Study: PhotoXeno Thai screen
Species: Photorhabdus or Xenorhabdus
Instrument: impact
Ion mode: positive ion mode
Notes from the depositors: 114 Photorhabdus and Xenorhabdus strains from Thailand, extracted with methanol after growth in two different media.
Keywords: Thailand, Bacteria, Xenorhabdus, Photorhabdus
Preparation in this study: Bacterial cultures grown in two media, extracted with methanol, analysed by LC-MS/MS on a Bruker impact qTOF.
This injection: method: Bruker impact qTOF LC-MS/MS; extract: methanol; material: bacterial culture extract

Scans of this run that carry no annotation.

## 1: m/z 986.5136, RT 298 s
BEGIN PEAKS
    183.151 6
    184.109 10
    211.144 9
    212.103 46
    213.104 8
    217.134 10
    229.154 73
    230.161 7
    244.128 10
    245.128 11
    314.172 12
    316.149 8
    326.207 6
    344.183 14
    374.174 6
    427.254 12
    428.263 6
    439.292 21
    440.249 75
    441.254 23
    459.255 10
    491.250 100
    492.251 35
    493.253 7
    527.249 14
    741.392 6
    755.389 40
    756.399 18
END PEAKS

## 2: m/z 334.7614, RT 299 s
BEGIN PEAKS
    100.074 5
    114.090 100
    115.094 6
    131.128 5
    142.086 94
    143.089 5
    185.165 45
    186.168 5
    213.160 54
    214.163 6
    230.197 17
    326.244 46
    327.248 8
    334.762 20
END PEAKS

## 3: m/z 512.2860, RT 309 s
BEGIN PEAKS
    116.069 5
    120.080 7
    127.086 12
    155.081 18
    159.113 14
    187.108 14
    189.137 5
    194.117 5
    215.139 100
    216.142 10
    229.155 13
    251.139 12
    279.133 8
    326.207 5
    328.223 5
    431.266 10
    493.265 7
END PEAKS

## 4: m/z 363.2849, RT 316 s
BEGIN PEAKS
    110.070 8
    114.090 72
    115.093 8
    116.070 29
    120.080 23
    127.085 6
    130.066 10
    142.086 79
    143.089 6
    185.165 30
    187.086 11
    188.176 31
    197.092 14
    203.083 15
    213.159 82
    214.164 12
    220.168 6
    227.176 6
    249.087 12
    249.122 13
    289.157 11
    299.139 7
    316.166 100
    317.170 18
    326.244 65
    327.247 10
    345.143 12
    363.285 40
END PEAKS

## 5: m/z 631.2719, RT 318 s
BEGIN PEAKS
    116.069 47
    120.080 22
    129.101 20
    147.075 26
    150.066 18
    155.080 20
    183.091 18
    183.149 46
    184.076 98
    211.144 51
    213.123 24
    215.139 30
    217.132 18
    229.097 100
    229.155 60
    235.157 19
    241.129 18
    244.128 44
    258.110 22
    263.147 16
    283.143 21
    307.139 17
    314.171 16
    326.207 66
    341.181 34
    357.157 31
    485.204 18
    631.278 22
END PEAKS

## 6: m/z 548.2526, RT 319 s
BEGIN PEAKS
    200.139 16
    228.134 6
    229.155 44
    326.207 100
END PEAKS

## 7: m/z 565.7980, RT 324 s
BEGIN PEAKS
    116.070 33
    147.113 6
    148.059 6
    183.150 24
    185.093 6
    211.144 34
    212.140 18
    213.124 8
    229.154 36
    230.114 12
    240.135 22
    244.129 12
    245.112 8
    261.122 5
    263.139 13
    308.196 6
    326.207 100
    327.209 19
    337.186 29
    359.193 9
    360.196 11
    422.275 17
    450.273 24
    451.273 10
    457.246 22
    562.288 7
    564.297 6
    565.797 15
END PEAKS

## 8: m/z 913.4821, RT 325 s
BEGIN PEAKS
    126.053 25
    136.062 38
    183.147 18
    211.145 41
    212.102 19
    213.085 36
    213.123 97
    217.082 19
    229.156 72
    230.117 47
    243.134 18
    244.129 68
    308.196 20
    312.153 21
    312.189 31
    326.170 27
    326.208 68
    348.069 40
    360.189 33
    422.284 18
    440.252 20
    449.192 30
    485.215 18
    555.312 20
    602.264 100
    603.269 26
    696.415 52
    913.480 30
END PEAKS

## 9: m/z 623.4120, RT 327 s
BEGIN PEAKS
    98.058 13
    116.069 33
    120.080 13
    126.054 20
    155.081 33
    183.149 83
    195.113 14
    197.128 13
    211.144 100
    212.147 13
    217.134 46
    229.155 19
    244.130 19
    245.129 42
    308.197 38
    326.208 20
    337.223 17
    341.182 30
    360.193 21
    365.219 17
    413.275 19
    421.280 28
    484.293 13
    510.329 86
    511.331 25
    512.287 16
    534.364 14
    623.412 61
END PEAKS

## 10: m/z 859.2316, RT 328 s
BEGIN PEAKS
    136.061 71
    348.070 100
    349.073 11
    540.035 8
    859.229 5
END PEAKS

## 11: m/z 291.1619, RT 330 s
BEGIN PEAKS
    97.074 21
    105.069 21
    107.046 32
    110.070 47
    115.084 27
    116.069 83
    117.072 20
    120.080 56
    129.102 100
    130.064 79
    130.090 31
    132.042 26
    132.081 26
    146.057 24
    150.055 22
    157.072 23
    158.064 29
    159.044 25
    174.055 36
    184.075 25
    211.144 44
    219.079 51
    223.154 23
    229.139 27
    247.111 26
    248.137 41
    265.093 23
    271.795 21
END PEAKS

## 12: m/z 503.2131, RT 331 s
BEGIN PEAKS
    130.064 9
    183.092 11
    184.075 48
    185.079 6
    188.070 7
    229.097 100
    230.103 12
    283.144 4
    503.213 5
END PEAKS

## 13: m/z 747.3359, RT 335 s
BEGIN PEAKS
    116.069 5
    120.080 8
    127.086 7
    129.102 8
    130.085 6
    147.112 17
    155.081 11
    217.134 12
    226.155 11
    229.154 59
    230.157 6
    232.064 9
    244.166 100
    245.127 7
    245.168 15
    293.112 5
    326.204 5
    329.118 5
    357.112 23
    360.193 10
    383.228 5
    530.297 13
    531.298 5
    747.336 68
END PEAKS

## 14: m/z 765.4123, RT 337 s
BEGIN PEAKS
    126.054 5
    147.076 5
    155.081 6
    183.149 6
    195.114 7
    211.144 6
    229.154 29
    230.157 5
    248.124 14
    280.202 5
    308.162 10
    308.196 17
    409.244 18
    427.255 4
    458.259 9
    530.297 9
    537.303 4
    555.312 100
    556.316 30
END PEAKS

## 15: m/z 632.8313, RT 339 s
BEGIN PEAKS
    116.070 12
    147.075 13
    155.081 6
    183.150 6
    211.143 5
    217.133 14
    218.137 5
    229.155 54
    230.158 5
    244.129 100
    245.130 19
    256.129 18
    263.139 9
    265.155 6
    326.208 28
    337.223 9
    360.192 53
    361.194 12
    365.218 12
    375.202 19
    403.199 9
    404.199 5
    500.248 6
    609.337 14
    618.348 6
    629.364 14
    630.363 7
    632.831 6
END PEAKS

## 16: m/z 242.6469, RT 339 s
BEGIN PEAKS
    95.048 10
    97.991 7
    98.058 9
    98.095 7
    99.061 7
    102.044 11
    103.053 38
    105.068 100
    106.070 10
    109.074 11
    117.069 16
    120.080 68
    127.086 8
    131.049 8
    142.101 9
    144.041 7
    153.070 9
    154.075 15
    159.095 9
    162.973 10
    164.108 10
    166.995 12
    170.096 8
    173.036 7
    174.087 11
    190.048 8
    191.054 9
    217.136 7
END PEAKS

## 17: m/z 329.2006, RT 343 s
BEGIN PEAKS
    116.069 5
    120.080 58
    121.083 6
    126.054 4
    136.114 4
    166.086 20
    167.118 5
    169.133 18
    171.149 63
    172.153 6
    184.139 37
    195.113 5
    197.128 21
    198.135 8
    199.144 100
    200.147 12
    236.128 4
    263.139 34
    264.142 7
    280.202 9
    296.197 19
    298.213 29
    299.214 5
    324.191 8
END PEAKS

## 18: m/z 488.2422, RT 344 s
BEGIN PEAKS
    116.070 100
    130.048 4
    134.071 8
    148.059 6
    229.154 13
    247.155 6
    326.209 7
    485.281 6
    488.239 5
END PEAKS

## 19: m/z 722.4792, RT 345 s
BEGIN PEAKS
    116.070 11
    126.054 5
    136.075 14
    171.150 6
    183.148 13
    195.112 5
    199.143 7
    211.144 17
    213.159 5
    217.134 20
    229.155 7
    230.112 8
    245.129 24
    250.144 4
    263.140 11
    308.197 17
    324.225 5
    326.209 9
    360.192 31
    361.194 5
    413.277 6
    421.280 8
    425.191 8
    510.329 100
    511.331 29
    512.335 5
    523.254 7
    722.481 7
END PEAKS

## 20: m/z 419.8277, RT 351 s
BEGIN PEAKS
    149.059 5
    158.045 4
    159.044 5
    176.056 5
    176.069 4
    215.107 20
    232.133 50
    233.117 12
    250.144 100
    274.071 6
    326.243 5
    372.143 4
    390.155 13
    407.182 35
    408.165 15
END PEAKS

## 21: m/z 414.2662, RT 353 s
BEGIN PEAKS
    109.076 1
    112.086 1
    116.069 4
    120.080 1
    126.102 2
    127.085 1
    129.102 1
    130.064 1
    141.101 1
    149.023 2
    157.065 2
    159.092 6
    188.070 8
    189.075 1
    205.097 5
    206.100 1
    211.109 3
    229.155 2
    238.154 1
    255.183 1
    265.186 3
    298.227 1
    312.218 1
    318.182 1
    321.227 20
    321.727 6
    326.254 1
    414.266 100
END PEAKS

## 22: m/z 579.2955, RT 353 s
BEGIN PEAKS
    116.070 13
    120.082 4
    147.074 5
    169.098 7
    183.150 6
    211.145 9
    212.101 12
    226.155 12
    229.154 79
    230.116 5
    230.157 6
    244.128 6
    254.151 10
    263.140 4
    309.145 5
    326.208 100
    327.211 17
    353.182 4
    413.281 12
    435.296 8
    440.248 6
    570.780 13
    571.284 9
    577.300 6
    579.292 12
END PEAKS

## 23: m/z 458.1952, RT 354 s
BEGIN PEAKS
    116.069 17
    120.080 7
    129.101 17
    130.085 8
    147.113 6
    183.148 7
    202.054 7
    229.155 100
    230.158 8
    263.139 7
    301.211 9
    360.190 5
    423.322 5
    441.331 6
END PEAKS

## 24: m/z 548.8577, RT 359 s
BEGIN PEAKS
    116.069 12
    129.101 6
    147.112 8
    183.150 4
    185.128 7
    197.129 9
    211.145 4
    229.153 40
    244.129 6
    258.146 5
    275.171 7
    299.171 6
    312.190 6
    322.176 11
    326.207 93
    327.211 18
    342.236 4
    370.245 5
    388.255 16
    398.238 6
    492.317 6
    548.858 100
END PEAKS

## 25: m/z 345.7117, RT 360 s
BEGIN PEAKS
    105.068 32
    116.069 50
    120.042 33
    120.080 51
    129.099 50
    130.047 27
    130.066 29
    131.048 29
    132.100 27
    149.107 41
    151.075 29
    155.069 54
    158.092 28
    159.092 32
    166.053 27
    166.085 48
    175.120 40
    183.059 100
    184.098 31
    215.082 39
    217.075 53
    220.128 39
    270.175 27
    314.131 29
    324.172 40
    325.124 63
    326.122 37
    343.186 27
END PEAKS

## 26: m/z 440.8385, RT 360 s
BEGIN PEAKS
    114.090 8
    116.069 39
    120.080 10
    134.071 7
    142.085 9
    169.134 14
    171.113 26
    185.163 9
    197.128 17
    199.108 18
    213.159 27
    229.155 14
    263.138 17
    285.121 13
    298.177 9
    308.178 10
    308.679 7
    326.244 60
    327.246 16
    360.190 25
    382.173 16
    388.721 71
    389.222 43
    389.721 7
    417.224 12
    418.219 16
    418.722 13
    439.243 100
END PEAKS

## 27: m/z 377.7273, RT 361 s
BEGIN PEAKS
    98.059 12
    110.070 16
    112.086 12
    116.069 14
    120.079 26
    138.127 13
    146.060 8
    152.081 7
    169.134 93
    170.059 20
    170.137 13
    176.130 12
    183.149 20
    184.139 20
    195.148 17
    197.105 9
    197.128 100
    198.132 16
    217.132 10
    225.169 10
    229.155 28
    230.158 7
    263.139 31
    282.192 23
    294.180 11
    296.197 58
    297.199 14
    360.192 9
END PEAKS

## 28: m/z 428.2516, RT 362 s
BEGIN PEAKS
    120.080 5
    169.133 9
    171.113 13
    197.128 21
    199.108 19
    199.144 5
    232.133 8
    250.144 16
    263.139 100
    264.142 14
    280.166 10
    296.196 25
    297.187 67
    297.688 27
    298.177 50
    299.179 7
    345.714 15
    346.215 7
    360.192 61
    361.195 15
    369.250 11
    395.229 5
    395.264 12
    397.244 55
    398.247 12
    425.192 18
    426.194 5
    428.253 11
END PEAKS

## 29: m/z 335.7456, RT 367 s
BEGIN PEAKS
    129.101 34
    130.064 16
    130.085 29
    147.112 65
    148.116 6
    171.149 100
    172.152 10
    185.165 67
    186.168 7
    199.144 37
    213.160 58
    214.164 7
    242.186 9
    260.197 77
    261.201 10
    312.227 11
END PEAKS

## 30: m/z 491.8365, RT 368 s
BEGIN PEAKS
    116.070 4
    129.101 4
    130.085 3
    131.117 6
    143.117 6
    147.112 8
    171.113 4
    185.128 43
    185.164 3
    186.132 6
    199.145 3
    213.159 9
    242.150 5
    256.202 11
    257.161 7
    258.145 8
    270.181 4
    275.171 11
    284.197 16
    312.229 4
    355.270 9
    383.266 9
    388.255 13
    389.260 4
    435.294 6
    487.323 8
    488.331 3
    491.837 100
END PEAKS

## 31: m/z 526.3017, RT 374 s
BEGIN PEAKS
    116.070 12
    120.080 7
    144.081 22
    158.083 29
    159.091 9
    171.092 62
    172.094 7
    181.097 26
    215.139 100
    216.142 15
    227.154 94
    228.157 9
    229.154 23
    239.156 7
    255.145 7
    257.150 7
    267.149 17
    268.146 18
    284.175 23
    295.144 9
    296.138 10
    312.170 86
    313.174 15
    395.228 70
    396.230 10
    413.218 41
    524.311 9
    526.302 55
END PEAKS

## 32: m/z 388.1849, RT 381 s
BEGIN PEAKS
    116.070 6
    117.068 5
    130.065 41
    136.973 26
    146.059 8
    154.984 5
    156.080 12
    159.093 5
    183.092 22
    184.075 100
    185.079 16
    185.106 4
    188.070 13
    213.124 4
    214.992 4
    229.097 57
    229.154 4
    230.101 6
    230.962 6
    248.971 5
END PEAKS

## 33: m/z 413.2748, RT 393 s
BEGIN PEAKS
    116.070 84
    120.079 100
    128.071 27
    130.065 38
    130.087 39
    149.022 28
    154.072 20
    156.082 27
    159.045 32
    159.092 20
    167.118 21
    216.108 31
    228.047 22
    229.154 49
    249.101 27
    250.118 28
    257.154 39
    266.127 57
    267.131 28
    273.194 26
    279.102 31
    287.143 23
    288.123 22
    303.173 43
    320.235 24
    392.263 21
    395.177 20
    413.276 29
END PEAKS

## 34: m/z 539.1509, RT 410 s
BEGIN PEAKS
    116.069 23
    131.048 11
    134.027 100
    136.042 33
    212.106 17
    229.122 21
    238.083 28
    243.131 13
    244.077 19
    244.133 12
    246.089 13
    272.072 23
    282.150 24
    284.163 13
    290.086 72
    291.089 16
    292.100 30
    300.069 26
    316.135 13
    318.081 51
    324.157 12
    334.074 14
    336.090 18
    344.130 35
    360.128 49
    361.127 20
    362.143 35
    388.125 13
END PEAKS

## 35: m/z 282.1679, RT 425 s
BEGIN PEAKS
    95.084 7
    97.063 11
    105.032 9
    107.084 12
    113.960 7
    117.094 7
    120.043 30
    127.034 8
    133.076 9
    143.050 10
    149.129 9
    155.061 7
    190.077 19
    191.085 93
    192.093 100
    193.096 11
    202.077 17
    203.087 25
    204.092 18
    205.007 8
    205.101 26
    219.081 14
    220.088 96
    221.091 35
    222.124 11
    226.247 8
    235.111 13
    271.075 8
END PEAKS

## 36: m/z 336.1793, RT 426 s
BEGIN PEAKS
    109.037 5
    110.019 6
    114.101 5
    116.071 5
    120.079 6
    128.070 6
    134.955 14
    138.014 11
    145.082 5
    147.113 12
    155.042 100
    156.046 7
    168.991 6
    169.026 8
    170.944 6
    179.965 10
    187.041 7
    197.975 6
    203.085 6
    204.117 6
    214.063 22
    218.076 5
    225.147 6
    232.074 8
    260.068 5
    260.194 5
    322.162 29
    327.147 7
END PEAKS

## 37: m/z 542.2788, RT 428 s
BEGIN PEAKS
    116.070 100
    120.078 10
    136.075 50
    137.077 6
    155.080 10
    183.149 38
    187.107 11
    213.087 17
    217.131 8
    229.154 17
    245.128 7
    284.161 19
    312.157 9
    326.210 8
    337.223 28
    365.218 14
    437.212 27
    437.712 11
    468.747 10
    469.253 7
    473.275 6
    475.219 6
    476.219 6
    485.736 30
    486.239 10
    528.284 18
    528.781 16
    542.279 10
END PEAKS

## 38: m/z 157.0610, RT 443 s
BEGIN PEAKS
    102.044 8
    115.053 18
    117.069 14
    126.046 7
    127.053 17
    128.061 100
    129.067 20
    155.060 29
    157.063 7
END PEAKS

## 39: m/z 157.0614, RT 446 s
BEGIN PEAKS
    102.045 6
    115.052 9
    116.060 5
    126.045 6
    127.053 20
    128.061 100
    129.066 26
    155.059 23
    157.064 5
END PEAKS

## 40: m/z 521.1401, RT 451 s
BEGIN PEAKS
    220.097 10
    233.104 8
    239.106 5
    264.100 5
    267.101 5
    268.098 5
    282.112 5
    283.120 31
    284.123 5
    306.148 6
    324.159 100
    325.162 15
    354.116 5
    356.131 15
    400.121 9
END PEAKS

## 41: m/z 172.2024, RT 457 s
BEGIN PEAKS
    97.006 14
    97.993 17
    98.019 10
    99.054 12
    100.074 9
    100.988 16
    103.054 19
    106.990 17
    109.976 20
    112.011 17
    115.053 100
    116.011 15
    116.924 15
    116.994 10
    117.069 68
    127.057 11
    128.063 19
    129.043 12
    129.065 27
    129.104 12
    130.009 20
    130.067 14
    131.000 10
    150.035 13
    156.080 10
    157.089 12
    160.103 14
    169.077 14
END PEAKS

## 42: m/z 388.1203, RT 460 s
BEGIN PEAKS
    116.071 8
    116.966 7
    130.087 10
    131.046 9
    131.083 7
    132.057 9
    134.956 9
    136.973 100
    137.979 9
    140.963 8
    149.022 16
    154.985 14
    169.066 9
    178.946 8
    185.007 7
    203.028 7
    214.988 38
    230.960 51
    233.002 9
    240.055 7
    242.041 8
    243.194 13
    249.110 7
    261.015 14
    266.976 10
    308.972 9
    334.652 8
    385.119 8
END PEAKS

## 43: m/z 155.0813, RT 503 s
BEGIN PEAKS
    100.942 6
    100.994 9
    102.046 8
    105.042 5
    106.062 6
    107.951 7
    113.022 6
    115.052 75
    115.072 11
    116.059 7
    120.039 6
    124.982 5
    125.035 6
    127.054 33
    127.121 6
    128.062 100
    129.044 6
    129.069 47
    129.093 6
    130.072 7
    131.119 6
    142.077 9
    143.070 6
    145.064 15
    150.046 6
    152.059 33
    153.070 93
    155.084 43
END PEAKS

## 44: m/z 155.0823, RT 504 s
BEGIN PEAKS
    95.046 12
    95.069 7
    96.065 6
    102.046 12
    102.943 5
    105.043 7
    108.989 5
    113.963 14
    115.053 79
    115.963 6
    116.050 11
    121.006 9
    123.090 7
    126.048 12
    127.053 55
    128.062 100
    129.048 10
    129.068 38
    130.069 14
    135.087 5
    141.071 10
    142.075 16
    144.070 5
    145.063 11
    151.054 23
    152.062 60
    153.070 73
    155.083 51
END PEAKS

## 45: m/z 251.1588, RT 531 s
BEGIN PEAKS
    103.053 14
    107.048 66
    109.027 5
    117.032 4
    121.027 6
    123.043 10
    129.069 5
    135.043 78
    152.061 31
    165.070 23
    166.077 10
    167.085 30
    176.062 7
    177.070 17
    195.080 19
    212.083 5
    213.091 100
    214.094 5
END PEAKS

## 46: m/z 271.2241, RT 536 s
BEGIN PEAKS
    95.082 28
    98.973 23
    105.070 47
    107.083 44
    110.068 46
    115.937 31
    118.926 22
    120.044 44
    120.963 25
    133.948 37
    134.955 45
    136.930 100
    139.110 27
    144.080 27
    146.977 36
    151.001 42
    166.061 22
    169.054 27
    170.912 28
    173.916 38
    178.938 34
    180.033 26
    180.912 41
    194.988 22
    195.944 78
    205.942 32
    213.954 40
    226.088 25
END PEAKS

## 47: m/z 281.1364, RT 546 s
BEGIN PEAKS
    105.035 8
    105.069 16
    107.084 52
    108.087 22
    114.037 6
    118.965 8
    127.055 6
    133.064 7
    135.080 40
    136.085 6
    137.043 6
    165.074 8
    179.085 6
    189.067 8
    190.077 7
    191.084 52
    192.022 6
    192.093 100
    193.097 10
    202.076 22
    203.086 24
    204.090 9
    205.103 17
    206.104 7
    216.095 6
    220.088 68
    221.089 11
    222.078 7
END PEAKS

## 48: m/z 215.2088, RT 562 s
BEGIN PEAKS
    98.062 6
    100.111 4
    114.092 7
    115.091 4
    116.061 6
    116.093 5
    117.098 5
    119.015 4
    125.034 5
    126.076 4
    127.086 4
    128.064 5
    132.105 7
    134.957 5
    138.126 6
    140.048 5
    145.136 5
    146.957 4
    158.068 5
    165.145 6
    172.207 12
    173.208 5
    182.060 4
    184.102 4
    190.955 5
    191.085 9
    211.147 5
    215.211 100
END PEAKS

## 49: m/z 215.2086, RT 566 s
BEGIN PEAKS
    98.062 2
    99.064 2
    105.069 2
    114.031 2
    116.985 1
    123.089 1
    123.975 1
    126.968 2
    130.973 2
    131.118 3
    134.955 4
    136.976 1
    138.127 1
    139.048 1
    144.080 2
    150.963 2
    155.955 1
    165.099 1
    167.055 2
    170.915 2
    172.206 14
    172.915 1
    173.209 4
    174.214 1
    183.150 2
    191.082 3
    213.062 1
    215.212 100
END PEAKS

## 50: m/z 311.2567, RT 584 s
BEGIN PEAKS
    116.968 29
    130.088 16
    136.975 100
    139.915 15
    145.955 15
    152.943 24
    154.945 27
    154.984 34
    156.111 18
    162.945 15
    163.079 16
    170.047 15
    171.145 15
    172.998 15
    185.120 17
    200.953 16
    204.096 16
    205.019 23
    207.034 16
    209.081 15
    214.984 20
    227.967 18
    231.008 20
    241.178 15
    254.865 17
    254.991 16
    288.848 18
    308.236 34
END PEAKS

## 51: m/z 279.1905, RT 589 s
BEGIN PEAKS
    97.062 5
    105.075 5
    127.053 5
    133.074 6
    136.930 18
    144.057 5
    154.062 9
    154.940 7
    166.994 5
    171.149 5
    191.084 19
    192.092 100
    192.956 6
    193.096 6
    202.021 5
    202.077 22
    203.084 21
    203.126 6
    205.105 13
    210.966 5
    220.088 88
    221.092 9
    227.099 6
    234.072 5
    235.112 10
    239.094 6
    276.160 22
    279.195 6
END PEAKS
